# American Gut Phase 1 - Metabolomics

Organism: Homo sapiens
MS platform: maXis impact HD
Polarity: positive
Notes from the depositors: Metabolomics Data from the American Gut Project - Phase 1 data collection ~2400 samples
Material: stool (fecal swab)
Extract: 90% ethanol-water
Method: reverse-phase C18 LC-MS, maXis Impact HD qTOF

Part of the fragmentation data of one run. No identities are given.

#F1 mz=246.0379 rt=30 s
84.041 : 81;
118.088 : 95;
141.104 : 79;
157.095 : 77;
184.034 : 67;
201.132 : 90;
207.016 : 93;
213.138 : 67;
230.165 : 67;
246.036 : 999

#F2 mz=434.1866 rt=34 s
145.042 : 111;
169.095 : 104;
201.066 : 175;
212.086 : 102;
212.163 : 82;
222.007 : 102;
246.040 : 153;
254.134 : 87;
257.200 : 95;
434.190 : 999

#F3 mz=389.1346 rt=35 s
120.081 : 779;
121.082 : 75;
130.055 : 41;
131.051 : 93;
138.057 : 68;
154.960 : 51;
162.053 : 45;
166.088 : 999;
167.091 : 103;
204.095 : 65

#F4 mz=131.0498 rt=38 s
86.096 : 301;
103.054 : 999;
103.112 : 42;
114.002 : 32;
131.049 : 99

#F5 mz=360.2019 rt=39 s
89.059 : 122;
120.082 : 649;
147.083 : 42;
166.087 : 999;
167.094 : 96;
195.123 : 442;
196.125 : 41;
290.106 : 47;
294.141 : 42;
315.151 : 40

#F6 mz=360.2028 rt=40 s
120.080 : 498;
121.086 : 138;
137.109 : 46;
149.060 : 62;
166.087 : 999;
167.088 : 107;
173.098 : 64;
195.122 : 711;
215.108 : 53;
358.147 : 78

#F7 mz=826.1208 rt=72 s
188.069 : 288;
191.953 : 97;
205.098 : 307;
247.940 : 97;
519.408 : 100;
549.597 : 103;
552.445 : 210;
622.029 : 999;
623.031 : 181;
765.393 : 113

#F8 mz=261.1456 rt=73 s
128.033 : 451;
132.105 : 999;
198.121 : 500;
217.056 : 419;
220.955 : 644;
223.043 : 500;
239.074 : 773;
244.108 : 500;
245.115 : 483;
257.049 : 515

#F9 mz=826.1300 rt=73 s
118.063 : 103;
159.095 : 103;
188.073 : 420;
205.096 : 362;
470.535 : 121;
540.056 : 107;
558.024 : 107;
622.024 : 999;
623.022 : 276;
643.998 : 103

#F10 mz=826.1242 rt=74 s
117.063 : 84;
188.071 : 270;
204.969 : 86;
205.099 : 239;
371.963 : 73;
385.378 : 80;
550.015 : 75;
622.031 : 999;
623.043 : 113;
678.376 : 75

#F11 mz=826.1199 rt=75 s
117.067 : 77;
188.070 : 496;
205.102 : 116;
269.934 : 91;
540.010 : 168;
562.413 : 67;
563.926 : 77;
622.029 : 999;
623.020 : 316;
631.083 : 79

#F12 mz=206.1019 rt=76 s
118.065 : 62;
130.067 : 33;
132.082 : 41;
143.074 : 47;
144.082 : 120;
146.060 : 287;
159.093 : 90;
170.059 : 27;
188.071 : 999;
189.074 : 124

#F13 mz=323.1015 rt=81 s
87.041 : 90;
207.057 : 90;
225.065 : 136;
233.073 : 221;
241.123 : 96;
251.085 : 357;
266.894 : 96;
277.100 : 999;
278.100 : 168;
295.105 : 215

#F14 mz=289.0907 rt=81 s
99.044 : 97;
128.098 : 97;
151.026 : 78;
157.989 : 109;
184.079 : 103;
196.928 : 91;
226.897 : 81;
251.078 : 140;
270.153 : 128;
289.091 : 999

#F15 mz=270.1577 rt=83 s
89.059 : 248;
103.039 : 468;
131.069 : 225;
133.088 : 332;
134.093 : 112;
207.124 : 411;
235.116 : 383;
239.151 : 120;
253.128 : 999;
254.129 : 261

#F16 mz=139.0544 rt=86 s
78.952 : 54;
80.943 : 57;
112.075 : 68;
115.970 : 57;
122.041 : 125;
124.980 : 72;
126.046 : 184;
126.870 : 97;
128.981 : 82;
139.051 : 999

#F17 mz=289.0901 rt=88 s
164.151 : 55;
209.985 : 65;
213.029 : 46;
227.203 : 59;
231.083 : 108;
237.082 : 48;
261.063 : 69;
269.065 : 48;
271.110 : 44;
289.091 : 999

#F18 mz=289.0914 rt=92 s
159.097 : 28;
188.925 : 26;
189.133 : 33;
199.933 : 26;
231.087 : 35;
252.935 : 27;
265.895 : 26;
270.109 : 26;
287.280 : 30;
289.090 : 999

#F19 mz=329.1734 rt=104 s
110.094 : 93;
154.082 : 93;
164.053 : 104;
166.085 : 96;
182.083 : 179;
248.114 : 128;
283.162 : 123;
285.175 : 144;
311.847 : 93;
329.171 : 999

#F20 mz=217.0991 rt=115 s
89.062 : 207;
122.016 : 216;
144.079 : 999;
145.084 : 333;
148.990 : 243;
156.068 : 333;
158.055 : 252;
174.954 : 423;
188.071 : 225;
211.012 : 162

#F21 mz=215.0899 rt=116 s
116.089 : 114;
131.978 : 141;
133.929 : 108;
139.038 : 128;
144.079 : 202;
158.004 : 74;
181.096 : 121;
186.111 : 188;
200.949 : 128;
215.089 : 999

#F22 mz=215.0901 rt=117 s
121.099 : 72;
139.075 : 94;
145.082 : 72;
154.091 : 106;
168.104 : 75;
173.014 : 62;
179.074 : 87;
196.138 : 97;
198.189 : 78;
215.089 : 999

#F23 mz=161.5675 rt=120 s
100.994 : 175;
113.033 : 181;
117.044 : 250;
122.042 : 225;
135.049 : 337;
139.053 : 999;
139.982 : 393;
145.020 : 318;
148.061 : 761;
151.061 : 175

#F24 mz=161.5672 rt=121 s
100.031 : 153;
100.989 : 161;
113.035 : 398;
119.002 : 360;
126.043 : 612;
137.015 : 161;
139.052 : 999;
145.018 : 409;
148.058 : 999;
153.067 : 191

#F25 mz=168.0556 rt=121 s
84.959 : 80;
95.087 : 68;
107.072 : 95;
126.047 : 83;
135.053 : 80;
139.053 : 166;
147.946 : 75;
148.059 : 256;
155.049 : 73;
168.055 : 999

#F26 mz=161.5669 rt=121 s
100.991 : 218;
113.037 : 171;
122.045 : 116;
124.992 : 113;
126.045 : 467;
135.048 : 210;
137.013 : 171;
139.053 : 999;
145.017 : 163;
148.057 : 872

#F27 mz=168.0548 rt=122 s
100.027 : 37;
104.032 : 34;
126.043 : 64;
139.053 : 89;
146.046 : 46;
147.037 : 29;
148.056 : 116;
151.054 : 34;
163.039 : 40;
168.054 : 999

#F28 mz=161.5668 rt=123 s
91.025 : 176;
100.029 : 254;
113.037 : 320;
119.004 : 160;
121.960 : 133;
122.038 : 156;
126.044 : 999;
139.052 : 976;
145.019 : 457;
148.058 : 863

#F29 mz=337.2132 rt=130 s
126.051 : 27;
134.098 : 28;
180.099 : 999;
181.111 : 41;
198.114 : 137;
208.104 : 34;
234.124 : 42;
321.196 : 31;
328.118 : 45;
335.168 : 268

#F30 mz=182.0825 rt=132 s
96.090 : 70;
113.965 : 86;
122.056 : 66;
136.075 : 393;
159.969 : 176;
163.086 : 104;
164.070 : 999;
172.976 : 77;
178.993 : 149;
182.081 : 127

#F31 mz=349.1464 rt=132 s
86.094 : 258;
120.082 : 231;
173.060 : 218;
196.097 : 245;
214.132 : 218;
215.021 : 245;
259.041 : 218;
304.130 : 292;
347.169 : 442;
349.146 : 999

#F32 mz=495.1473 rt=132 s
195.011 : 50;
239.085 : 66;
265.106 : 53;
287.148 : 60;
338.029 : 46;
375.200 : 120;
387.979 : 45;
415.203 : 56;
493.112 : 70;
495.149 : 999

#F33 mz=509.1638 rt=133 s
238.104 : 78;
282.085 : 76;
290.151 : 106;
313.198 : 76;
338.119 : 117;
339.144 : 95;
385.141 : 88;
414.047 : 88;
429.167 : 151;
509.162 : 999

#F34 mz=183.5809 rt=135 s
117.039 : 66;
126.044 : 220;
139.052 : 370;
145.019 : 109;
148.057 : 203;
159.970 : 66;
161.066 : 999;
163.031 : 232;
164.028 : 68;
181.040 : 170

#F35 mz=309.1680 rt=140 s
84.083 : 46;
127.077 : 34;
133.076 : 38;
150.099 : 42;
170.058 : 39;
174.075 : 57;
180.102 : 54;
236.094 : 71;
273.218 : 41;
309.169 : 999

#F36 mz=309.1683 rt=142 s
90.975 : 67;
99.085 : 65;
145.108 : 60;
154.029 : 60;
160.094 : 62;
180.101 : 129;
197.055 : 75;
207.113 : 60;
282.066 : 78;
309.169 : 999

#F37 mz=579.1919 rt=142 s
89.061 : 18;
221.160 : 11;
269.176 : 21;
270.179 : 19;
291.075 : 11;
293.015 : 999;
294.017 : 144;
295.014 : 115;
309.166 : 80;
311.023 : 44

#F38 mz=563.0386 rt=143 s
153.035 : 59;
263.143 : 51;
274.033 : 49;
291.119 : 55;
293.014 : 999;
294.016 : 134;
295.011 : 191;
298.132 : 48;
299.092 : 69;
561.158 : 47

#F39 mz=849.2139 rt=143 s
293.014 : 999;
294.017 : 103;
295.010 : 90;
308.990 : 21;
311.024 : 116;
563.036 : 116;
564.039 : 77;
565.042 : 42;
579.201 : 47;
580.198 : 40

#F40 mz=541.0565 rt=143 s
92.051 : 28;
116.028 : 47;
156.013 : 548;
157.017 : 31;
158.010 : 27;
243.090 : 28;
271.032 : 999;
272.034 : 115;
273.032 : 71;
539.177 : 186

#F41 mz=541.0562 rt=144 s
85.066 : 20;
108.045 : 54;
156.012 : 539;
157.012 : 20;
158.008 : 27;
271.032 : 999;
272.036 : 127;
273.029 : 107;
539.172 : 20;
539.219 : 18

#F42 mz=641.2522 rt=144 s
89.060 : 177;
133.086 : 245;
156.012 : 143;
177.113 : 87;
221.137 : 28;
271.033 : 147;
283.176 : 28;
371.228 : 999;
372.232 : 196;
373.235 : 26

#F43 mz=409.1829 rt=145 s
120.079 : 8;
135.024 : 8;
163.028 : 14;
251.079 : 19;
277.087 : 10;
278.101 : 8;
349.188 : 46;
350.192 : 9;
407.191 : 339;
409.182 : 999

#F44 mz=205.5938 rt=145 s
118.999 : 57;
126.044 : 190;
139.053 : 190;
145.018 : 170;
148.059 : 128;
161.065 : 798;
163.028 : 210;
181.038 : 144;
183.079 : 999;
189.043 : 94

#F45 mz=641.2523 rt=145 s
89.060 : 195;
133.086 : 278;
156.012 : 133;
177.113 : 132;
221.138 : 27;
271.032 : 163;
327.203 : 23;
371.228 : 999;
372.233 : 201;
373.234 : 49

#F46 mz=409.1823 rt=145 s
349.184 : 152;
350.185 : 23;
407.189 : 999;
409.185 : 278

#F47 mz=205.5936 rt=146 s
126.045 : 94;
139.053 : 207;
145.018 : 278;
148.061 : 113;
161.066 : 711;
163.029 : 313;
181.040 : 152;
183.080 : 999;
184.082 : 99;
189.044 : 139

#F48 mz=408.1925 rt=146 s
349.185 : 463;
350.189 : 98;
408.193 : 999

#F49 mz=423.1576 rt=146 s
136.075 : 23;
233.068 : 28;
251.085 : 43;
277.098 : 40;
305.157 : 40;
321.125 : 28;
363.162 : 231;
364.167 : 55;
421.168 : 999;
423.160 : 696

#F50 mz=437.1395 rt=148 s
113.059 : 39;
189.045 : 38;
218.026 : 47;
251.077 : 73;
265.152 : 50;
277.096 : 109;
374.756 : 56;
379.120 : 51;
435.236 : 55;
437.139 : 999

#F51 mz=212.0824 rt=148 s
124.076 : 155;
135.049 : 94;
139.051 : 165;
143.036 : 116;
152.060 : 180;
161.066 : 113;
174.071 : 126;
183.082 : 254;
195.119 : 126;
212.081 : 999

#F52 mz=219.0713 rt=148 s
109.028 : 94;
126.045 : 91;
126.094 : 91;
139.054 : 100;
146.044 : 258;
155.047 : 182;
161.076 : 97;
168.054 : 598;
190.069 : 463;
219.071 : 999

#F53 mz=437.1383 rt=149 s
124.082 : 68;
130.073 : 68;
184.118 : 74;
237.158 : 72;
293.122 : 70;
355.011 : 86;
355.651 : 92;
379.129 : 165;
435.220 : 492;
437.135 : 999

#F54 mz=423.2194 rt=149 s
136.075 : 15;
175.092 : 11;
363.163 : 153;
364.162 : 12;
421.092 : 15;
421.169 : 999;
423.220 : 232

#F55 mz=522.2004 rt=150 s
110.072 : 231;
178.104 : 140;
187.111 : 140;
254.119 : 128;
309.106 : 143;
357.147 : 126;
448.895 : 120;
460.229 : 106;
494.191 : 200;
522.199 : 999

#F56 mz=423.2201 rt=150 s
206.954 : 73;
254.138 : 94;
277.074 : 54;
284.176 : 63;
305.163 : 57;
363.160 : 136;
364.172 : 54;
393.266 : 62;
421.168 : 999;
423.220 : 919

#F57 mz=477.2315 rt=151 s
120.071 : 72;
133.083 : 91;
167.117 : 97;
235.098 : 80;
285.182 : 76;
299.142 : 86;
323.960 : 74;
392.173 : 78;
423.255 : 76;
477.230 : 999

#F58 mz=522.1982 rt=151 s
110.072 : 556;
111.059 : 120;
136.075 : 146;
239.058 : 133;
265.094 : 120;
270.137 : 156;
311.191 : 127;
478.196 : 143;
520.279 : 170;
522.200 : 999

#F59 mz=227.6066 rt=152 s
139.052 : 183;
145.017 : 176;
161.066 : 581;
163.029 : 213;
174.074 : 109;
181.039 : 135;
183.079 : 544;
189.044 : 209;
205.092 : 999;
207.055 : 530

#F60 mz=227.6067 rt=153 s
145.016 : 187;
161.065 : 554;
163.029 : 336;
164.034 : 96;
174.073 : 116;
181.040 : 174;
183.080 : 686;
189.045 : 155;
205.091 : 999;
207.056 : 558

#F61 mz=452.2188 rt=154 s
393.210 : 624;
394.212 : 128;
452.219 : 999

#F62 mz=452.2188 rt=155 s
393.211 : 591;
394.214 : 95;
452.219 : 999

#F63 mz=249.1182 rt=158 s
145.017 : 25;
161.065 : 58;
163.028 : 42;
183.078 : 39;
189.046 : 30;
205.091 : 73;
207.055 : 67;
227.104 : 160;
233.070 : 54;
249.118 : 999

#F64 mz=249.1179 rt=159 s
145.018 : 32;
161.066 : 82;
163.027 : 36;
181.040 : 27;
183.079 : 76;
205.092 : 71;
207.054 : 58;
227.104 : 163;
233.069 : 46;
249.118 : 999

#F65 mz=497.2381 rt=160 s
437.236 : 129;
438.240 : 31;
495.241 : 999;
497.241 : 90

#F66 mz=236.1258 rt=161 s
126.088 : 76;
153.083 : 87;
171.110 : 108;
173.070 : 82;
173.112 : 79;
173.130 : 90;
175.111 : 58;
217.049 : 76;
231.851 : 67;
236.129 : 999

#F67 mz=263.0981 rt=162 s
146.043 : 422;
155.046 : 221;
159.109 : 142;
161.064 : 131;
168.055 : 239;
181.057 : 121;
207.055 : 294;
225.088 : 180;
234.101 : 280;
263.097 : 999

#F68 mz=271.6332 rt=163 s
145.018 : 166;
161.066 : 163;
163.027 : 245;
183.078 : 176;
189.044 : 211;
207.054 : 420;
227.104 : 209;
233.071 : 269;
249.118 : 999;
251.080 : 522

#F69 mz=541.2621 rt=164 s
145.081 : 7;
271.131 : 11;
295.929 : 5;
321.126 : 6;
421.666 : 6;
481.263 : 76;
482.270 : 13;
539.267 : 300;
539.519 : 6;
541.263 : 999

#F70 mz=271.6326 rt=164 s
161.068 : 236;
163.028 : 261;
183.079 : 195;
189.046 : 189;
205.093 : 269;
207.055 : 615;
227.105 : 376;
233.070 : 365;
249.119 : 999;
251.080 : 534

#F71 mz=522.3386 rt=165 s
89.060 : 457;
133.086 : 439;
177.113 : 209;
221.139 : 70;
271.132 : 40;
503.307 : 999;
504.310 : 238;
505.311 : 53;
520.333 : 858;
522.338 : 60

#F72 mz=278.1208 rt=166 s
146.040 : 115;
148.056 : 62;
160.049 : 62;
168.057 : 92;
174.075 : 73;
183.079 : 71;
190.069 : 71;
203.074 : 78;
205.091 : 121;
278.120 : 999

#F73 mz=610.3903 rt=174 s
89.060 : 327;
133.086 : 308;
177.113 : 133;
221.139 : 40;
315.158 : 46;
591.358 : 467;
592.362 : 133;
593.362 : 37;
608.385 : 999;
610.390 : 63

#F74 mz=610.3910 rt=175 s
87.044 : 40;
89.060 : 333;
133.086 : 310;
134.090 : 31;
177.113 : 130;
591.359 : 470;
592.363 : 132;
593.367 : 40;
608.385 : 999;
610.390 : 67

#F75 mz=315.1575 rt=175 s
161.063 : 42;
163.029 : 74;
196.086 : 82;
207.054 : 74;
233.071 : 66;
240.111 : 64;
251.083 : 72;
277.096 : 76;
293.145 : 121;
315.158 : 999

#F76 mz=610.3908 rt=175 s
89.060 : 309;
133.086 : 338;
134.090 : 30;
177.112 : 125;
221.140 : 48;
591.359 : 465;
592.363 : 132;
593.368 : 32;
608.386 : 999;
610.390 : 67

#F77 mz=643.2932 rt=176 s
263.138 : 17;
307.160 : 17;
352.088 : 16;
525.294 : 63;
526.294 : 21;
583.290 : 115;
584.294 : 58;
585.305 : 28;
641.299 : 999;
643.299 : 304

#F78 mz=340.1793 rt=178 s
89.060 : 16;
133.088 : 16;
144.078 : 7;
177.113 : 7;
188.101 : 9;
233.065 : 9;
337.672 : 21;
338.175 : 54;
338.673 : 21;
340.179 : 999

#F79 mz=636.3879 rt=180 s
87.043 : 99;
89.060 : 976;
131.070 : 87;
133.086 : 999;
134.090 : 90;
177.112 : 615;
221.139 : 182;
265.166 : 122;
309.191 : 119;
636.388 : 476

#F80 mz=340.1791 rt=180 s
89.060 : 20;
133.088 : 18;
193.067 : 10;
196.093 : 7;
245.057 : 8;
320.171 : 7;
321.119 : 8;
329.694 : 14;
338.175 : 17;
340.180 : 999

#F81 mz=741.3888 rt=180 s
89.060 : 29;
177.123 : 18;
223.150 : 15;
384.965 : 15;
387.961 : 14;
609.190 : 16;
635.986 : 16;
737.425 : 32;
738.432 : 17;
741.386 : 999

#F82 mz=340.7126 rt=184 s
80.055 : 146;
89.060 : 999;
102.068 : 235;
124.082 : 227;
133.086 : 693;
146.094 : 91;
155.101 : 194;
177.113 : 427;
199.127 : 74;
221.136 : 65

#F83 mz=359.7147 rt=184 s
89.059 : 999;
103.038 : 291;
133.086 : 535;
144.078 : 368;
166.091 : 562;
177.111 : 306;
188.103 : 355;
207.055 : 309;
210.118 : 300;
351.203 : 318

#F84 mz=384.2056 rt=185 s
89.059 : 78;
133.086 : 49;
144.077 : 28;
166.092 : 33;
188.105 : 29;
210.118 : 24;
373.218 : 18;
381.698 : 63;
382.195 : 22;
384.207 : 999

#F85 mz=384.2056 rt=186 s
89.060 : 89;
133.086 : 71;
166.091 : 42;
177.114 : 29;
188.104 : 35;
210.119 : 28;
373.214 : 24;
381.698 : 60;
382.199 : 38;
384.206 : 999

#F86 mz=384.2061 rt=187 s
89.061 : 63;
133.088 : 49;
144.078 : 26;
166.091 : 30;
177.114 : 38;
188.102 : 39;
210.120 : 25;
381.701 : 85;
382.197 : 36;
384.205 : 999

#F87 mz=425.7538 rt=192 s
89.060 : 894;
133.086 : 999;
144.079 : 324;
166.091 : 546;
177.111 : 418;
188.104 : 500;
210.118 : 365;
254.143 : 249;
417.242 : 603;
417.742 : 234

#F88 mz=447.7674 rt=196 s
89.060 : 999;
133.085 : 783;
144.078 : 506;
166.092 : 320;
177.111 : 398;
188.104 : 344;
210.118 : 370;
232.129 : 262;
439.251 : 433;
439.757 : 307

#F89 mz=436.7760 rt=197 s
89.060 : 981;
102.068 : 156;
131.074 : 162;
133.088 : 999;
144.078 : 169;
166.093 : 230;
177.113 : 879;
188.105 : 323;
199.124 : 223;
435.228 : 151

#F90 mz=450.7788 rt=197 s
80.056 : 105;
89.060 : 910;
102.067 : 182;
124.082 : 237;
133.086 : 999;
155.100 : 327;
164.104 : 84;
177.113 : 670;
199.126 : 247;
221.140 : 230

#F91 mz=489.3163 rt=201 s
89.060 : 721;
133.086 : 791;
144.076 : 310;
177.114 : 376;
188.104 : 747;
210.116 : 325;
221.141 : 252;
483.279 : 571;
487.264 : 999;
487.767 : 252

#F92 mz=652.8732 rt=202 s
89.059 : 274;
131.071 : 159;
133.086 : 999;
177.113 : 239;
261.134 : 244;
393.212 : 168;
633.365 : 180;
644.367 : 819;
644.864 : 370;
645.375 : 182

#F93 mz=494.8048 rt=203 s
89.060 : 999;
102.069 : 165;
103.041 : 97;
124.081 : 123;
133.086 : 907;
155.100 : 391;
164.105 : 131;
177.114 : 623;
199.124 : 239;
221.139 : 205

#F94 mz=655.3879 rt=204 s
89.060 : 999;
133.089 : 376;
180.082 : 169;
239.145 : 124;
287.145 : 140;
321.179 : 226;
331.693 : 129;
644.362 : 148;
653.382 : 124;
655.391 : 462

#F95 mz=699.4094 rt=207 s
89.061 : 999;
133.086 : 826;
177.112 : 547;
199.095 : 231;
221.141 : 233;
459.276 : 250;
688.901 : 260;
696.369 : 367;
696.869 : 333;
696.898 : 370

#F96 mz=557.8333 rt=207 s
89.060 : 498;
133.086 : 999;
144.076 : 189;
177.112 : 418;
210.116 : 193;
232.130 : 183;
254.145 : 223;
549.322 : 683;
549.824 : 535;
557.828 : 849

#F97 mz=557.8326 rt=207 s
89.060 : 818;
133.086 : 999;
177.113 : 371;
188.103 : 226;
210.120 : 248;
254.144 : 263;
276.158 : 254;
549.319 : 520;
549.819 : 430;
557.832 : 704

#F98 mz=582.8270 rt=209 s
89.061 : 204;
133.086 : 227;
177.111 : 96;
232.132 : 106;
571.333 : 178;
571.840 : 114;
579.850 : 242;
580.340 : 189;
580.847 : 117;
582.828 : 999

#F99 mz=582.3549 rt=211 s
89.060 : 774;
133.086 : 957;
155.100 : 209;
177.113 : 999;
199.128 : 227;
221.140 : 395;
243.153 : 266;
265.166 : 214;
579.842 : 209;
580.349 : 219

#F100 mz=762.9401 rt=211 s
89.061 : 556;
133.086 : 861;
177.111 : 414;
503.261 : 443;
754.433 : 414;
754.930 : 489;
755.433 : 527;
760.463 : 330;
760.959 : 430;
762.932 : 999

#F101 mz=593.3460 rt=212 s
87.045 : 177;
89.060 : 703;
133.086 : 999;
166.090 : 160;
177.113 : 480;
188.106 : 118;
210.120 : 197;
221.141 : 184;
589.815 : 139;
590.318 : 119

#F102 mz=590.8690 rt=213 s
89.060 : 999;
103.040 : 431;
133.086 : 783;
155.101 : 290;
166.091 : 187;
177.114 : 339;
188.102 : 209;
199.129 : 214;
221.139 : 258;
589.312 : 450

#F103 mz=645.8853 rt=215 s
89.061 : 536;
133.085 : 583;
166.091 : 216;
177.113 : 526;
628.321 : 261;
637.374 : 419;
637.866 : 221;
643.408 : 497;
643.919 : 364;
645.888 : 999

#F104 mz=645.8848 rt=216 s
89.061 : 905;
133.086 : 999;
155.100 : 194;
177.114 : 681;
221.141 : 492;
265.165 : 222;
628.328 : 326;
634.896 : 273;
643.407 : 247;
645.888 : 619

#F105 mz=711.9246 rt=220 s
89.059 : 403;
133.085 : 667;
144.078 : 256;
177.110 : 475;
221.138 : 228;
703.401 : 192;
703.928 : 178;
709.448 : 615;
709.953 : 354;
711.924 : 999

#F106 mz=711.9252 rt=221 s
89.060 : 678;
133.086 : 999;
177.113 : 378;
221.140 : 273;
265.164 : 206;
595.347 : 136;
700.936 : 185;
701.430 : 129;
709.446 : 373;
711.921 : 527

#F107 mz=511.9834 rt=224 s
87.043 : 211;
89.060 : 956;
124.080 : 130;
133.086 : 999;
144.075 : 133;
146.094 : 356;
155.101 : 218;
177.112 : 704;
188.106 : 138;
221.139 : 260

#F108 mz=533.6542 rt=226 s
89.061 : 999;
102.067 : 255;
124.082 : 305;
133.086 : 961;
155.099 : 153;
177.112 : 746;
188.105 : 277;
199.125 : 182;
221.139 : 197;
232.134 : 155

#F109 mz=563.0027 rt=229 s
89.060 : 888;
117.096 : 146;
124.081 : 170;
133.085 : 999;
155.100 : 243;
177.113 : 490;
188.103 : 254;
199.122 : 155;
221.140 : 364;
232.134 : 159

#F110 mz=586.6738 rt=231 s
89.060 : 810;
102.069 : 267;
133.086 : 999;
166.093 : 291;
177.112 : 993;
188.103 : 181;
215.130 : 183;
221.139 : 287;
243.148 : 299;
584.651 : 175

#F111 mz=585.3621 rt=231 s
89.060 : 726;
102.066 : 513;
124.081 : 219;
133.085 : 985;
144.077 : 230;
155.098 : 661;
177.112 : 999;
188.103 : 300;
243.151 : 378;
254.142 : 267

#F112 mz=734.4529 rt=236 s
89.060 : 177;
177.113 : 148;
180.108 : 137;
215.128 : 953;
241.140 : 177;
259.145 : 126;
303.177 : 183;
303.197 : 143;
347.211 : 148;
734.450 : 999

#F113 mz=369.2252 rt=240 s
121.101 : 97;
186.103 : 103;
194.096 : 107;
239.116 : 113;
263.156 : 127;
277.223 : 107;
297.142 : 117;
308.218 : 100;
367.175 : 103;
369.226 : 999

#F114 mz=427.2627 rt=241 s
117.088 : 105;
133.107 : 99;
233.125 : 102;
233.175 : 137;
265.141 : 148;
355.199 : 113;
367.139 : 113;
425.169 : 115;
425.202 : 148;
427.259 : 999

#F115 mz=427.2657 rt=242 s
95.085 : 148;
188.115 : 112;
193.121 : 100;
197.872 : 100;
199.136 : 92;
271.206 : 145;
273.128 : 120;
425.174 : 103;
425.225 : 103;
427.263 : 999

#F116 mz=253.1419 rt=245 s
97.103 : 105;
102.948 : 62;
167.088 : 85;
169.038 : 59;
237.141 : 67;
253.142 : 999

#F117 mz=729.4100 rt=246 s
269.108 : 109;
287.118 : 266;
288.122 : 43;
305.128 : 420;
306.129 : 44;
323.136 : 43;
499.258 : 999;
500.262 : 253;
501.258 : 65;
517.264 : 71

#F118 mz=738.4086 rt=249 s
180.102 : 999;
221.137 : 96;
305.187 : 183;
309.140 : 77;
401.702 : 83;
434.231 : 191;
436.240 : 87;
539.290 : 85;
736.378 : 96;
738.413 : 354
